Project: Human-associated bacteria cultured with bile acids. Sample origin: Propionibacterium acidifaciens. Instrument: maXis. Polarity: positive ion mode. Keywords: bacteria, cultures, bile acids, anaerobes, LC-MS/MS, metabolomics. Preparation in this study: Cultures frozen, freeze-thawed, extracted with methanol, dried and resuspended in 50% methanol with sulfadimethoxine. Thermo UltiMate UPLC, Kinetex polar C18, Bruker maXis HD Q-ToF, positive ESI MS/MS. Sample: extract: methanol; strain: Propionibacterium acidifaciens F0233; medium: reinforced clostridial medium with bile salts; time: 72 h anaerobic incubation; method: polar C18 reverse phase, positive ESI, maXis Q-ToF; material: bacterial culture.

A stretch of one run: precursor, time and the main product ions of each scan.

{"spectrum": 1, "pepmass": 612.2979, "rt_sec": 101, "mz": [612.3004, 455.2477, 454.2293, 357.1802, 286.1363, 279.1435, 268.1300, 256.1348, 245.1327, 244.1305, 187.1108, 171.0745, 155.0771, 86.0603], "relInt": [140, 227, 1000, 171, 96, 81, 66, 92, 75, 126, 116, 78, 119, 78]}

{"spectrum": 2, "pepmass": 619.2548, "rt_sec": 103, "mz": [558.0153, 541.0096, 540.0060, 477.9891, 475.9938, 457.9884, 455.9875, 415.9706, 413.9750, 393.9711, 351.9585, 331.9530, 245.0779, 244.0938], "relInt": [233, 114, 1000, 383, 205, 77, 170, 125, 109, 231, 69, 83, 109, 64]}

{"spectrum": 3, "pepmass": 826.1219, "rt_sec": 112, "mz": [700.3879, 644.0058, 624.0402, 623.0301, 622.0300, 590.5051, 540.0085, 363.1194, 349.1378, 205.0979, 189.0760, 188.0701, 159.0928, 146.0591], "relInt": [17, 39, 44, 239, 1000, 17, 24, 17, 19, 217, 71, 393, 24, 30]}

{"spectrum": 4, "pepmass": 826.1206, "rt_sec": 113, "mz": [644.0131, 624.0392, 623.0353, 622.0275, 540.0170, 528.2225, 332.1167, 205.0973, 189.0734, 188.0711, 146.0592], "relInt": [13, 31, 102, 1000, 11, 11, 12, 150, 30, 309, 32]}

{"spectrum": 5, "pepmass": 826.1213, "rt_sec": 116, "mz": [624.0356, 623.0306, 622.0292, 540.0043, 477.9832, 206.1012, 205.0964, 189.0743, 188.0705, 146.0606], "relInt": [23, 151, 1000, 17, 11, 17, 138, 35, 410, 20]}

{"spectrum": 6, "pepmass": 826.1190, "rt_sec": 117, "mz": [624.0414, 623.0311, 622.0290, 540.0071, 206.1014, 205.0962, 189.0741, 188.0712, 146.0602], "relInt": [34, 136, 1000, 21, 17, 135, 53, 333, 33]}

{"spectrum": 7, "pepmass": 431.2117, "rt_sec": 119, "mz": [344.1816, 229.1534, 229.1174, 227.0831, 221.1306, 199.1113, 188.0715, 185.0953, 157.0959, 146.0606, 129.1010, 116.0681, 102.0566, 84.0789], "relInt": [143, 118, 84, 114, 78, 195, 1000, 251, 120, 353, 159, 119, 90, 156]}

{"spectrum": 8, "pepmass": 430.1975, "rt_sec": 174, "mz": [430.1976, 423.1989, 407.6903, 407.1898, 382.1686, 381.6642, 381.1653, 380.6621, 365.6763, 330.1404, 317.1427, 316.1429, 310.1592, 261.1226], "relInt": [671, 89, 62, 52, 46, 107, 447, 1000, 95, 83, 46, 270, 292, 82]}

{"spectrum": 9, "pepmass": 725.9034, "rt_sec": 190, "mz": [624.3715, 607.3604, 606.3450, 584.3254, 526.2976, 508.2769, 486.2706, 342.1772, 296.1958, 246.1171, 245.1132, 242.1531, 197.1315, 86.0979], "relInt": [200, 96, 100, 99, 110, 95, 109, 108, 161, 255, 1000, 103, 131, 121]}

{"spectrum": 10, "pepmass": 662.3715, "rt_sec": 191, "mz": [583.3254, 478.3132, 459.1066, 398.2526, 397.2365, 298.1717, 297.1855, 246.1253, 245.1125, 201.1259, 198.1374, 197.1293, 101.0725, 86.0971], "relInt": [132, 92, 88, 87, 197, 110, 130, 154, 1000, 100, 82, 107, 87, 170]}

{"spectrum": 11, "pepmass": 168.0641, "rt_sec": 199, "mz": [149.0290, 145.0189, 139.0066, 130.0062, 129.9211, 126.0552, 124.0786, 121.0824, 111.9456, 103.0566, 102.9740, 98.0573, 86.9569, 84.9594], "relInt": [56, 66, 67, 54, 52, 90, 99, 52, 92, 182, 81, 62, 62, 1000]}

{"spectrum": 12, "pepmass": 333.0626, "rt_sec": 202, "mz": [333.0656, 289.1111, 259.9142, 250.9372, 241.1287, 204.9538, 185.1652, 156.0125, 152.9533, 140.1069, 130.9701, 130.0659, 103.0558, 84.9588], "relInt": [1000, 108, 167, 123, 126, 111, 103, 118, 135, 108, 123, 722, 108, 113]}

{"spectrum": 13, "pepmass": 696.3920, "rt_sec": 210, "mz": [639.3538, 638.3450, 584.3232, 583.3229, 526.3337, 409.2407, 391.2341, 356.1495, 308.2017, 294.1827, 245.1154, 217.1347, 200.1432, 120.0825], "relInt": [167, 248, 271, 674, 200, 198, 179, 189, 189, 231, 1000, 167, 226, 321]}

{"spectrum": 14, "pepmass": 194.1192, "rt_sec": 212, "mz": [149.1028, 145.9688, 145.8996, 136.0473, 135.0451, 128.8478, 121.0191, 119.0842, 110.0297, 109.9919, 107.0509, 105.0673, 98.0635, 84.0606], "relInt": [103, 62, 50, 129, 1000, 51, 51, 50, 69, 69, 396, 70, 59, 54]}

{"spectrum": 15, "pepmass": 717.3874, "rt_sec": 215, "mz": [584.3205, 583.3205, 508.2765, 480.2844, 455.2724, 427.2688, 410.2138, 409.2062, 381.2167, 342.1838, 310.1415, 245.1128, 169.1338, 101.0732], "relInt": [130, 525, 500, 155, 221, 134, 160, 522, 201, 135, 154, 1000, 125, 147]}

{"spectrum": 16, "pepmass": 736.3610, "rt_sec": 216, "mz": [736.3572, 674.8906, 674.3542, 672.3489, 639.9070, 601.2934, 600.3161, 537.2837, 536.7736, 514.2844, 508.2675, 418.2020, 409.2096, 86.0964], "relInt": [1000, 143, 125, 228, 123, 119, 125, 119, 125, 125, 159, 116, 172, 119]}

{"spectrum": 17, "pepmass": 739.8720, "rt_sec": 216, "mz": [739.8737, 737.8716, 737.3657, 736.8693, 736.3644, 714.3820, 663.3669, 622.0423, 592.3232, 560.6553, 508.2863, 394.8587, 322.1890, 201.1443], "relInt": [442, 157, 394, 606, 1000, 146, 146, 189, 169, 192, 164, 149, 192, 159]}

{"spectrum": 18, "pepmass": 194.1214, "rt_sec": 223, "mz": [194.1186, 183.9369, 182.9963, 167.1044, 154.9371, 136.0500, 135.0445, 127.8639, 123.0898, 120.0841, 107.0487, 97.9944, 95.0495, 77.0449], "relInt": [86, 67, 65, 60, 63, 154, 1000, 60, 53, 57, 464, 59, 53, 86]}

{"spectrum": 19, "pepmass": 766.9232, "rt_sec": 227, "mz": [584.3260, 583.3227, 509.2758, 508.2770, 480.2811, 455.2665, 409.2038, 381.2084, 344.1799, 342.1815, 310.1463, 227.1060, 199.1057, 169.1334], "relInt": [426, 635, 278, 1000, 426, 566, 781, 329, 421, 322, 283, 326, 271, 339]}

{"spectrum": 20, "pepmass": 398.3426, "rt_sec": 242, "mz": [398.3433, 304.9915, 251.1388, 247.0296, 232.9362, 184.1300, 149.1025, 143.0044, 137.0843, 133.9697, 115.9591, 112.9880, 111.0228, 98.0990], "relInt": [1000, 82, 87, 94, 80, 80, 78, 99, 95, 124, 110, 75, 83, 94]}

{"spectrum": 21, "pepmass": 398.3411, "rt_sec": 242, "mz": [398.3412, 333.3703, 325.1728, 304.8708, 281.0238, 240.9299, 232.0955, 218.9112, 218.1774, 191.9422, 168.9368, 151.9703, 130.9974, 98.9598], "relInt": [1000, 83, 75, 104, 101, 83, 111, 74, 79, 104, 74, 75, 101, 97]}

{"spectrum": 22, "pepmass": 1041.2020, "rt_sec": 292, "mz": [857.5372, 856.5344, 855.5295, 836.5544, 818.5851, 817.5824, 633.4160, 632.9133, 632.4134, 623.9095, 623.4099, 374.2779, 373.2731, 355.2633], "relInt": [99, 316, 727, 98, 159, 300, 369, 718, 1000, 88, 129, 149, 539, 270]}

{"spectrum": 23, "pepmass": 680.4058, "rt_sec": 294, "mz": [651.8892, 651.3833, 614.4007, 465.2504, 447.2395, 431.2735, 401.2424, 374.2722, 373.2715, 356.2692, 355.2639, 319.2403, 261.1900, 213.1656], "relInt": [113, 94, 96, 325, 140, 79, 67, 153, 268, 477, 1000, 98, 78, 69]}

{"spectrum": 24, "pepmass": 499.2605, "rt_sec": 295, "mz": [472.2750, 471.2787, 465.2496, 454.2654, 453.2613, 451.2315, 450.2492, 436.2404, 435.2463, 417.2348, 393.2138, 235.0761, 161.1356, 123.1167], "relInt": [45, 70, 61, 288, 1000, 35, 39, 37, 112, 42, 41, 29, 64, 35]}

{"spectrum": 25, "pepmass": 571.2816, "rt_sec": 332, "mz": [569.1583, 552.8278, 524.9194, 463.8980, 439.2021, 438.2004, 437.3470, 437.1948, 420.1850, 383.0580, 241.1458, 206.8987, 196.0273, 97.0624], "relInt": [73, 58, 57, 73, 135, 237, 57, 1000, 69, 70, 84, 73, 60, 69]}

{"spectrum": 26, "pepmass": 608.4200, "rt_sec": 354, "mz": [468.2748, 467.2681, 450.2630, 449.2602, 432.2498, 431.2475, 412.2741, 359.2842, 358.2829, 357.2791, 339.2727, 321.2583, 221.1533, 135.1175], "relInt": [36, 156, 79, 199, 54, 124, 45, 40, 398, 1000, 55, 34, 32, 31]}

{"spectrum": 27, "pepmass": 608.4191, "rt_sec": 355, "mz": [467.2692, 450.2607, 449.2566, 432.2565, 431.2470, 412.2740, 403.2684, 359.2825, 358.2818, 357.2791, 339.2670, 247.1690, 195.1428, 149.1328], "relInt": [109, 62, 234, 40, 163, 59, 37, 34, 316, 1000, 63, 38, 39, 40]}

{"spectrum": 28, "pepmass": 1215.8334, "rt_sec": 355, "mz": [830.5635, 829.5545, 828.5356, 827.5367, 826.5447, 825.5453, 824.5434, 823.5406, 449.2635, 438.2665, 437.2657, 432.2566, 431.2553], "relInt": [31, 111, 10, 25, 35, 139, 516, 1000, 13, 15, 44, 14, 47]}

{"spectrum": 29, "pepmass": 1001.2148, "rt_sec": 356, "mz": [824.5572, 823.5383, 805.0674, 610.9290, 610.4357, 609.9288, 609.4208, 608.9218, 608.4206, 599.4200, 421.2740, 375.2928, 358.2813, 357.2782], "relInt": [37, 64, 20, 18, 43, 68, 329, 807, 1000, 55, 17, 20, 32, 189]}

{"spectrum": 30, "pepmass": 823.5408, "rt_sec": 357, "mz": [823.5432, 627.8898, 627.3984, 609.8784, 485.2946, 467.2690, 450.2629, 449.2560, 438.2704, 437.2643, 437.1913, 433.2789, 432.2494, 431.2492], "relInt": [1000, 102, 161, 145, 96, 569, 161, 396, 71, 585, 124, 93, 167, 273]}
